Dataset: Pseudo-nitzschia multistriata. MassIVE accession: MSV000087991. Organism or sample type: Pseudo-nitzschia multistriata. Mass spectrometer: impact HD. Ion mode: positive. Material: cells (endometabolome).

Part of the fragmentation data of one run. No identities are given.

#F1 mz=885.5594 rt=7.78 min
304.0823 (1), 566.9438 (1), 575.2653 (1), 825.5373 (3), 826.5461 (2), 827.5349 (1), 828.5361 (1), 853.5219 (1), 883.4827 (1), 885.5579 (100)

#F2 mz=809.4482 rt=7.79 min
184.0477 (11), 270.9687 (10), 351.2517 (4), 413.2046 (4), 555.2193 (19), 556.2245 (6), 583.4373 (6), 585.4417 (17), 586.4547 (5), 587.4631 (10), 807.4336 (6), 809.4493 (100)

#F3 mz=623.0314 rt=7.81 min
206.9518 (4), 269.9195 (4), 287.9334 (5), 289.9316 (6), 290.9132 (5), 291.9221 (4), 309.9361 (5), 311.9385 (4), 331.9428 (9), 351.9494 (10), 373.9566 (4), 391.9647 (4), 393.9611 (25), 395.9549 (6), 413.9713 (12), 415.9655 (12), 455.9810 (23), 456.9878 (4), 457.9807 (7), 475.9902 (18), 477.9849 (35), 478.9906 (4), 519.9946 (4), 540.0042 (88), 541.0090 (10), 558.0148 (31), 559.0106 (9), 623.0319 (100)

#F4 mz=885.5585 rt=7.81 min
166.0701 (2), 825.5324 (2), 885.5574 (100)

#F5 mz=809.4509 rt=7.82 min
184.0504 (17), 194.9788 (5), 285.2245 (4), 341.1458 (4), 555.2170 (18), 556.2357 (6), 581.2400 (6), 583.4338 (9), 585.4434 (10), 586.4435 (6), 587.4701 (6), 807.4468 (5), 809.4493 (100)

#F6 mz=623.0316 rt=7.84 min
125.9607 (5), 245.9184 (7), 287.9311 (5), 289.9282 (4), 290.9117 (5), 291.9236 (5), 329.9500 (5), 331.9417 (13), 351.9490 (9), 353.9449 (5), 373.9542 (6), 393.9628 (28), 395.9563 (5), 413.9705 (13), 415.9651 (17), 416.9506 (4), 455.9792 (18), 457.9784 (7), 475.9906 (26), 477.9844 (39), 478.9900 (5), 540.0040 (100), 541.0046 (12), 542.0061 (4), 558.0109 (35), 623.0303 (93)

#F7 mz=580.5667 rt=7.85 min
310.2617 (100), 311.2654 (21), 344.3409 (7), 562.5551 (15)

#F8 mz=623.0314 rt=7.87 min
125.9604 (4), 245.9173 (4), 269.9199 (4), 289.9275 (6), 311.9325 (5), 329.9471 (5), 331.9438 (17), 333.9361 (6), 349.9534 (5), 351.9442 (8), 352.9395 (4), 353.9465 (5), 393.9609 (26), 395.9614 (4), 413.9699 (14), 415.9648 (13), 455.9802 (17), 457.9754 (10), 475.9873 (22), 477.9831 (38), 540.0031 (98), 541.0075 (12), 558.0141 (32), 559.0177 (4), 623.0327 (100)

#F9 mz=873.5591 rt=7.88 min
535.2336 (70), 536.2379 (30), 537.2357 (5), 593.2744 (7), 594.2507 (31), 595.2546 (100), 596.2587 (52), 597.2604 (10), 873.5574 (82)

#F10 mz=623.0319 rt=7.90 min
125.9599 (3), 269.9225 (3), 289.9307 (6), 291.9236 (5), 329.9468 (5), 331.9391 (5), 333.9383 (4), 351.9478 (6), 352.9331 (4), 373.9554 (5), 393.9600 (17), 413.9668 (12), 415.9639 (8), 455.9803 (15), 457.9806 (5), 475.9872 (16), 477.9836 (30), 478.9835 (3), 540.0021 (81), 541.0078 (14), 542.0099 (4), 558.0135 (24), 559.0195 (6), 623.0316 (100)

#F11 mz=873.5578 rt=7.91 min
535.2316 (54), 536.2326 (14), 593.2632 (4), 594.2485 (33), 595.2537 (100), 596.2569 (32), 597.2608 (8), 873.5596 (66)

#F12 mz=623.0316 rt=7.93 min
289.9335 (4), 290.9116 (4), 311.9329 (5), 331.9411 (9), 333.9335 (4), 351.9485 (12), 353.9444 (5), 393.9613 (16), 411.9742 (4), 413.9712 (14), 415.9644 (11), 455.9807 (16), 456.9888 (5), 457.9793 (6), 475.9891 (20), 476.9952 (4), 477.9837 (34), 540.0038 (100), 541.0044 (9), 558.0118 (25), 559.0149 (7), 623.0320 (86)

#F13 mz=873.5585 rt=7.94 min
97.0660 (5), 132.0364 (4), 521.2030 (4), 535.2279 (54), 536.2350 (27), 537.2260 (9), 592.2748 (5), 593.2744 (14), 594.2457 (30), 595.2517 (100), 596.2569 (51), 871.5826 (6), 873.5594 (59)

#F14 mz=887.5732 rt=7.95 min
473.1903 (4), 515.2453 (4), 532.2529 (4), 533.2381 (4), 575.2610 (7), 591.2585 (28), 592.2578 (14), 593.2749 (14), 608.2658 (10), 609.2733 (26), 610.2616 (10), 611.2685 (5), 827.5512 (18), 828.5500 (8), 885.4899 (4), 885.5618 (5), 887.5771 (100)

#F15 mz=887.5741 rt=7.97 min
217.1040 (2), 533.2519 (2), 534.2597 (4), 564.2613 (2), 575.2596 (4), 576.2656 (4), 591.2552 (14), 592.2648 (12), 593.2742 (10), 594.2818 (2), 608.2630 (12), 609.2699 (34), 610.2798 (12), 611.2791 (5), 635.2989 (3), 827.5565 (6), 828.5499 (4), 869.5571 (3), 885.5496 (3), 887.5716 (100)

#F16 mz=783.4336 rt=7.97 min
122.0647 (26), 123.0642 (5), 124.0575 (13), 184.0488 (9), 194.9784 (3), 270.9653 (3), 325.2159 (2), 329.0202 (4), 349.2203 (2), 351.2403 (5), 495.2625 (10), 496.2578 (4), 551.2532 (2), 551.3252 (11), 555.2164 (33), 556.2208 (12), 557.4364 (3), 559.4363 (3), 561.4496 (21), 562.4539 (11), 607.3938 (12), 608.3964 (5), 663.4528 (7), 664.4665 (2), 781.4100 (4), 783.4342 (100)

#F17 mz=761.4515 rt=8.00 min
102.0943 (4), 285.2324 (5), 307.2128 (4), 325.2238 (17), 341.0398 (5), 535.4315 (100), 536.4366 (38), 537.4396 (6), 551.2448 (14), 761.4529 (9)

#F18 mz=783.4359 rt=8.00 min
118.0881 (4), 122.0648 (24), 123.0650 (3), 124.0559 (11), 184.0521 (6), 239.1156 (2), 285.2276 (2), 325.2308 (3), 329.0153 (4), 351.2419 (6), 495.2601 (6), 496.2689 (3), 521.4512 (4), 551.2435 (2), 551.3218 (7), 552.3262 (4), 555.2206 (32), 556.2180 (13), 557.2215 (4), 557.4177 (2), 559.4363 (3), 561.4478 (32), 562.4530 (4), 607.3879 (13), 608.3824 (2), 663.4543 (5), 781.4234 (3), 783.4347 (100)

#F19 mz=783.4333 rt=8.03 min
122.0656 (25), 123.0102 (4), 124.0562 (18), 184.0497 (9), 194.9812 (6), 270.9716 (4), 273.1663 (4), 311.2421 (4), 325.2224 (4), 351.2481 (3), 453.2742 (3), 495.2564 (10), 496.2583 (4), 521.4523 (2), 551.3258 (13), 552.3252 (2), 555.2169 (31), 555.4009 (2), 556.2243 (12), 559.4305 (3), 561.4444 (40), 562.4463 (2), 577.2662 (2), 607.3892 (13), 608.3958 (8), 663.4576 (7), 664.4600 (3), 783.4344 (100)

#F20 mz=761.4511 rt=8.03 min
184.0532 (6), 325.2214 (12), 495.2674 (5), 535.4305 (100), 536.4350 (28), 551.2532 (6), 761.4489 (10)

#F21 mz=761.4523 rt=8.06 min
102.0931 (7), 285.2244 (4), 307.2075 (5), 325.2230 (16), 341.0370 (4), 535.4319 (100), 536.4355 (49), 537.4415 (10), 551.2485 (15), 551.3264 (5), 761.4496 (13)

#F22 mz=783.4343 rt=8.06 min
118.0925 (5), 122.0648 (26), 123.0473 (2), 124.0568 (14), 184.0511 (15), 185.0580 (3), 270.9698 (2), 273.1664 (2), 325.2309 (3), 351.2560 (2), 439.1936 (3), 463.2289 (2), 495.2613 (6), 521.4539 (2), 551.2449 (3), 551.3295 (13), 552.3337 (2), 555.2167 (30), 556.2183 (7), 559.4323 (2), 561.4469 (32), 562.4523 (6), 607.3905 (11), 663.4543 (8), 664.4590 (4), 783.4347 (100)

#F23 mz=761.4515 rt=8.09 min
102.0941 (6), 184.0495 (5), 230.9758 (4), 285.2274 (5), 325.2237 (18), 535.4304 (100), 536.4318 (40), 551.2481 (5), 551.3281 (5), 761.4524 (12)

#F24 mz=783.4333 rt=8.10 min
118.0888 (4), 122.0643 (32), 123.0649 (5), 124.0563 (19), 125.0400 (2), 184.0477 (6), 194.9823 (2), 248.9830 (2), 273.1657 (3), 285.2303 (3), 311.2536 (3), 329.0159 (5), 351.2413 (8), 439.1988 (2), 495.2612 (4), 551.3221 (10), 552.3348 (3), 555.2164 (35), 556.2217 (12), 557.2136 (4), 559.4324 (5), 561.4457 (22), 562.4521 (7), 607.3936 (4), 663.4508 (5), 781.4144 (2), 781.6248 (4), 783.4331 (100)

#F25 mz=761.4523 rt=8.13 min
102.0950 (4), 184.0488 (5), 248.9878 (4), 325.2231 (18), 326.2281 (5), 535.4316 (100), 536.4362 (34), 551.2476 (8), 761.4551 (10)

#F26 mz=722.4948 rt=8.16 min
411.1917 (4), 439.1953 (24), 440.2004 (11), 495.2630 (83), 496.2660 (33), 547.4680 (5), 549.4849 (10), 551.3255 (100), 552.3293 (35), 553.3326 (8), 607.3914 (75), 608.3931 (33), 609.3965 (9), 663.4536 (38), 664.4556 (18), 665.4655 (4), 685.4427 (34)

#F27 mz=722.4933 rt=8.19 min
439.2006 (11), 495.2610 (98), 496.2627 (25), 497.2681 (6), 549.4839 (8), 551.3254 (100), 552.3279 (42), 553.3374 (10), 607.3898 (54), 608.3944 (40), 663.4529 (39), 664.4604 (11), 665.4659 (5), 685.4359 (38), 686.4410 (9)

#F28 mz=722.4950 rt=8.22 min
439.1953 (15), 440.2008 (7), 495.2625 (89), 496.2649 (29), 549.4868 (7), 550.5044 (7), 551.3243 (100), 552.3312 (25), 553.3244 (6), 554.3422 (4), 607.3915 (77), 608.3953 (33), 609.3955 (9), 663.4567 (44), 664.4579 (16), 665.4608 (7), 685.4367 (49), 686.4390 (8)

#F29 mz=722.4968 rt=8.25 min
184.0485 (6), 195.0791 (6), 383.1347 (5), 439.2002 (19), 440.2103 (4), 495.2615 (91), 496.2665 (18), 549.4860 (7), 551.3269 (100), 552.3307 (43), 553.3377 (4), 607.3905 (52), 608.3934 (42), 609.4008 (7), 663.4512 (33), 664.4574 (25), 665.4551 (6), 685.4366 (49), 686.4413 (7)

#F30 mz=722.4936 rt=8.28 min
439.1969 (20), 440.1985 (8), 495.2614 (77), 496.2608 (34), 497.2760 (5), 548.4688 (5), 549.4780 (5), 551.3271 (100), 552.3313 (40), 553.3389 (7), 607.3913 (60), 608.3958 (28), 663.4509 (26), 664.4608 (20), 685.4373 (44), 686.4469 (7)

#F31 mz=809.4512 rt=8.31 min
123.0466 (4), 184.0491 (10), 198.9521 (4), 263.1561 (4), 329.0120 (4), 555.2137 (11), 556.2171 (4), 581.2318 (15), 585.4435 (9), 586.4403 (4), 587.4588 (9), 588.4634 (4), 809.4495 (100)

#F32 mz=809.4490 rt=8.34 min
198.9513 (5), 270.9783 (7), 351.2435 (4), 555.2166 (22), 556.2156 (8), 581.2362 (18), 582.2342 (7), 583.2313 (5), 585.4510 (5), 587.4697 (5), 588.4646 (6), 807.4423 (6), 809.4495 (100)

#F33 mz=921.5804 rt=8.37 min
495.2450 (9), 523.2324 (15), 539.2568 (10), 555.2614 (10), 566.2463 (11), 567.2567 (22), 582.2475 (37), 583.2546 (65), 584.2557 (36), 598.2770 (49), 599.2869 (100), 600.2850 (23), 607.2543 (14), 608.2491 (11), 610.2414 (36), 611.2478 (58), 612.2507 (26), 642.2691 (19), 643.2729 (32), 644.2819 (13), 845.5651 (10), 861.5501 (19), 862.5649 (15), 877.5939 (24), 878.5975 (14), 889.5547 (8), 890.5458 (13), 921.5843 (23)

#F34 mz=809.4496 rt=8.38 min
184.0518 (6), 194.9798 (5), 197.0590 (6), 351.2372 (4), 391.1801 (4), 443.2232 (4), 555.2147 (21), 556.2280 (5), 581.2395 (11), 585.4460 (8), 586.4548 (5), 587.4669 (14), 807.4369 (6), 809.4503 (100)

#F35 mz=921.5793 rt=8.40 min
522.2288 (6), 523.2274 (13), 539.2680 (9), 540.2673 (7), 551.2254 (6), 566.2567 (7), 567.2603 (25), 582.2452 (26), 583.2538 (82), 584.2559 (36), 598.2756 (55), 599.2839 (100), 600.2903 (25), 610.2435 (36), 611.2489 (71), 612.2521 (15), 641.2884 (7), 642.2704 (24), 643.2808 (25), 834.5711 (6), 861.5657 (27), 862.5630 (13), 877.5902 (27), 878.5905 (12), 879.5989 (7), 889.5557 (33), 890.5496 (23), 921.5790 (16)

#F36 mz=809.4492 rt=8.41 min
184.0515 (11), 185.0545 (7), 293.1228 (4), 351.1727 (4), 555.2191 (20), 556.2208 (5), 581.2344 (11), 585.4644 (7), 587.4587 (10), 588.4798 (5), 807.4349 (4), 809.4496 (100)

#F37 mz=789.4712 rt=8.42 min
123.0587 (5), 124.0573 (35), 127.0912 (14), 128.0936 (5), 194.9803 (83), 307.2136 (5), 311.2432 (10), 326.2259 (6), 479.2045 (7), 495.2575 (15), 496.2668 (10), 551.3293 (30), 552.3363 (6), 561.4429 (100), 562.4521 (36), 563.4615 (14), 564.4567 (9), 577.2509 (6), 579.2743 (5), 607.3892 (27), 608.4003 (14), 617.4552 (11), 663.4548 (18), 664.4508 (7), 785.4417 (5), 786.4456 (10), 787.4632 (16), 789.4650 (12)

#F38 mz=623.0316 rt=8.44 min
125.9584 (5), 245.9185 (4), 247.9161 (4), 267.9275 (5), 287.9311 (6), 289.9272 (9), 309.9403 (6), 329.9483 (6), 331.9428 (17), 351.9460 (7), 353.9485 (4), 371.9565 (4), 391.9712 (4), 393.9616 (23), 395.9597 (5), 413.9696 (15), 415.9632 (17), 416.9502 (5), 455.9798 (21), 457.9752 (7), 475.9867 (25), 477.9812 (35), 478.9845 (6), 540.0011 (81), 541.0060 (12), 558.0161 (31), 623.0322 (100)

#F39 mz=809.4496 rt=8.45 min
99.0088 (5), 137.0273 (4), 184.0489 (14), 194.9845 (4), 198.9511 (6), 216.9617 (4), 271.9786 (4), 328.1802 (4), 335.1889 (3), 427.2103 (3), 483.1874 (4), 555.2226 (11), 556.2286 (5), 581.2371 (19), 583.2402 (4), 584.4305 (6), 585.4508 (10), 587.4572 (12), 807.4210 (4), 809.4500 (100)

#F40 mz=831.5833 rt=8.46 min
165.0878 (4), 166.0707 (15), 166.0948 (5), 171.0737 (4), 181.0604 (5), 184.0489 (14), 285.2275 (4), 372.9830 (5), 374.9707 (4), 458.1492 (4), 525.3206 (4), 552.2722 (36), 553.2784 (74), 554.2833 (24), 555.2830 (6), 567.1851 (4), 831.5845 (100)

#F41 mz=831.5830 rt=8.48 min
166.0699 (14), 184.0505 (17), 285.2262 (5), 392.9880 (3), 552.2726 (20), 553.2791 (71), 554.2780 (25), 555.2814 (3), 567.1743 (3), 577.2153 (3), 583.1866 (4), 585.1882 (5), 831.5830 (100)

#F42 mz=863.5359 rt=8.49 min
481.2169 (17), 482.2234 (8), 496.2063 (18), 497.2155 (11), 498.2226 (23), 499.2290 (10), 511.1891 (5), 525.2095 (32), 526.2148 (4), 584.2261 (20), 585.2331 (100), 586.2383 (20), 587.2437 (5), 861.4856 (6), 863.5362 (12)

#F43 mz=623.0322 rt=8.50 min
248.9637 (5), 269.9174 (5), 274.9172 (5), 289.9318 (6), 290.9106 (7), 309.9384 (5), 329.9467 (5), 331.9403 (17), 351.9501 (7), 352.9317 (4), 391.9699 (5), 393.9625 (20), 395.9529 (5), 413.9692 (18), 414.9649 (5), 415.9684 (14), 455.9796 (20), 457.9772 (5), 475.9888 (26), 477.9828 (38), 540.0029 (98), 541.0024 (14), 558.0120 (35), 623.0324 (100)

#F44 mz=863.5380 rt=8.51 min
453.2101 (4), 481.2210 (24), 482.2221 (13), 496.2038 (9), 497.2142 (10), 498.2231 (48), 499.2249 (13), 511.1929 (9), 524.2059 (10), 525.2099 (33), 526.2189 (10), 584.2256 (27), 585.2309 (100), 586.2360 (31), 587.2371 (7), 863.5375 (18)

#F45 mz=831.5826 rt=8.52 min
165.0894 (4), 173.0522 (5), 184.0484 (12), 285.2303 (3), 521.2460 (3), 552.2757 (21), 553.2769 (64), 554.2825 (26), 555.2856 (7), 583.2579 (5), 585.1925 (3), 831.5831 (100)

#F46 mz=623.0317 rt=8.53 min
125.9606 (5), 204.9537 (4), 269.9196 (5), 287.9372 (5), 289.9274 (8), 290.9108 (4), 291.9240 (6), 331.9416 (9), 351.9466 (6), 393.9614 (22), 395.9579 (5), 413.9670 (15), 415.9648 (15), 455.9833 (18), 456.9806 (5), 457.9777 (6), 475.9883 (22), 477.9864 (36), 478.9904 (4), 540.0031 (99), 541.0078 (13), 558.0137 (34), 623.0318 (100)

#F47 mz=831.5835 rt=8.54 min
166.0703 (4), 184.0482 (9), 285.2314 (3), 298.9373 (3), 552.2739 (30), 553.2787 (50), 554.2835 (16), 555.2818 (4), 567.1671 (2), 577.2062 (2), 583.1978 (2), 583.2672 (2), 585.1885 (2), 831.5844 (100)

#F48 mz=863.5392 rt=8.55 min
479.2139 (6), 481.2174 (19), 482.2203 (6), 496.2037 (15), 497.2131 (22), 498.2255 (40), 499.2271 (14), 524.2040 (14), 525.1956 (15), 526.2078 (10), 551.2289 (6), 584.2263 (39), 585.2336 (100), 586.2366 (53), 587.2403 (8), 613.2058 (9), 783.4454 (6), 863.5411 (17)

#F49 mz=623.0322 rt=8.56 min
247.9139 (4), 269.9200 (6), 287.9332 (8), 289.9293 (8), 290.9129 (5), 291.9238 (4), 311.9322 (4), 329.9481 (4), 331.9425 (10), 333.9398 (7), 351.9494 (9), 353.9467 (5), 393.9615 (26), 395.9593 (4), 413.9723 (18), 415.9654 (15), 455.9811 (22), 457.9787 (5), 475.9877 (18), 477.9842 (36), 540.0033 (93), 541.0052 (11), 558.0159 (36), 559.0223 (4), 623.0328 (100)

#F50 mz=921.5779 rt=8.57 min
511.2693 (8), 523.2350 (10), 524.2305 (9), 538.2534 (9), 539.2632 (8), 566.2553 (12), 567.2604 (18), 568.2545 (9), 582.2484 (31), 583.2534 (100), 584.2574 (41), 585.2604 (10), 598.2809 (59), 599.2855 (89), 600.2874 (42), 610.2413 (38), 611.2487 (65), 612.2562 (24), 642.2678 (13), 643.2783 (15), 644.2877 (10), 861.5588 (19), 862.5607 (19), 877.5941 (26), 878.5870 (20), 889.5521 (27), 890.5558 (18), 921.5828 (23)

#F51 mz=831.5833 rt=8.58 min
166.0691 (3), 184.0500 (9), 552.2724 (26), 553.2799 (63), 554.2815 (19), 555.2790 (7), 831.5835 (100)
